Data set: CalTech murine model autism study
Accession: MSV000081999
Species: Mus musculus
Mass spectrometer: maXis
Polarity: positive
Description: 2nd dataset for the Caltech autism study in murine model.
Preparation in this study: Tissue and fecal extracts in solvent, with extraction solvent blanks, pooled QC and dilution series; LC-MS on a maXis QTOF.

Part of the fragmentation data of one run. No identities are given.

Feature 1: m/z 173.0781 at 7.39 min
mz | RelativeIntensity
---: | ---:
102.9474 | 0.097
113.0437 | 0.148
131.9274 | 0.140
133.9299 | 0.114
149.0200 | 0.106
149.9402 | 0.089
150.0130 | 0.093
154.9505 | 0.064
155.0424 | 0.055
155.9732 | 0.110
167.9368 | 0.119
173.0794 | 1.000

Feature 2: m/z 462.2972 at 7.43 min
mz | RelativeIntensity
---: | ---:
98.9835 | 0.115
103.0784 | 0.142
109.1024 | 0.170
116.0366 | 0.134
121.1060 | 0.111
149.0980 | 0.490
175.1054 | 0.206
290.2868 | 0.182
308.3119 | 0.119
388.2600 | 0.119
411.3700 | 0.265
425.3336 | 0.115
436.9826 | 0.130
440.1675 | 0.111
441.3363 | 0.119
459.3092 | 0.174
460.3026 | 0.123
462.2913 | 1.000

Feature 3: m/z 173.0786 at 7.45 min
mz | RelativeIntensity
---: | ---:
127.9748 | 0.075
131.9309 | 0.064
132.9606 | 0.070
149.9280 | 0.090
150.0088 | 0.058
150.9652 | 0.093
155.9737 | 0.139
173.0771 | 1.000

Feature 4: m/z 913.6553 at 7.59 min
mz | RelativeIntensity
---: | ---:
119.0861 | 0.047
173.1315 | 0.054
207.1772 | 0.067
217.1918 | 0.055
245.1527 | 0.062
247.1593 | 0.050
394.3221 | 0.081
411.3233 | 0.154
421.3076 | 0.071
439.3221 | 0.134
453.2908 | 0.143
454.3020 | 0.060
455.3106 | 0.066
457.3293 | 1.000
458.3398 | 0.163
459.3258 | 0.090
539.3126 | 0.049
913.6477 | 0.069

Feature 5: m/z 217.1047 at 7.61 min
mz | RelativeIntensity
---: | ---:
151.9720 | 0.056
152.8969 | 0.074
173.9823 | 0.080
177.0215 | 0.083
192.9870 | 0.056
217.1037 | 1.000

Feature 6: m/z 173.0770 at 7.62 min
mz | RelativeIntensity
---: | ---:
129.9856 | 0.078
142.9714 | 0.095
153.9583 | 0.069
173.0755 | 1.000

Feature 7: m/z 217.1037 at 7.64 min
mz | RelativeIntensity
---: | ---:
97.0196 | 0.109
113.9653 | 0.092
149.9587 | 0.099
154.9454 | 0.071
155.9755 | 0.075
169.9824 | 0.048
185.0348 | 0.082
194.0281 | 0.092
217.1025 | 1.000

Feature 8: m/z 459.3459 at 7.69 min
mz | RelativeIntensity
---: | ---:
145.1010 | 0.187
163.1473 | 0.157
173.1315 | 0.241
175.1486 | 0.189
177.1639 | 0.743
178.1646 | 0.165
187.1479 | 0.475
189.1635 | 0.164
201.1631 | 0.304
203.1792 | 0.148
233.1534 | 0.416
247.1680 | 0.569
417.2325 | 0.227
423.3236 | 0.791
424.3334 | 0.158
441.3356 | 1.000
442.3366 | 0.238
459.3483 | 0.536

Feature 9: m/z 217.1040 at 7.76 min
mz | RelativeIntensity
---: | ---:
133.9272 | 0.081
142.0766 | 0.073
168.9761 | 0.056
186.9587 | 0.047
190.9641 | 0.059
193.1370 | 0.112
195.0180 | 0.078
217.1043 | 1.000

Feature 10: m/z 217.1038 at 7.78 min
mz | RelativeIntensity
---: | ---:
121.1060 | 0.134
127.8995 | 0.059
134.9924 | 0.093
135.9683 | 0.089
151.9358 | 0.119
172.0999 | 0.130
174.9558 | 0.056
176.9759 | 0.119
177.0183 | 0.119
195.8258 | 0.108
198.0481 | 0.071
217.1028 | 1.000

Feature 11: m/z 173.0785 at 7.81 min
mz | RelativeIntensity
---: | ---:
113.9587 | 0.050
119.0872 | 0.151
149.9383 | 0.201
155.0654 | 0.123
160.0909 | 0.100
173.0754 | 1.000

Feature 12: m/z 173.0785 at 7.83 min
mz | RelativeIntensity
---: | ---:
87.0431 | 0.104
115.0929 | 0.112
119.9093 | 0.071
131.9279 | 0.071
133.9265 | 0.145
151.9316 | 0.089
153.9523 | 0.056
156.9686 | 0.115
157.1179 | 0.112
173.0773 | 1.000
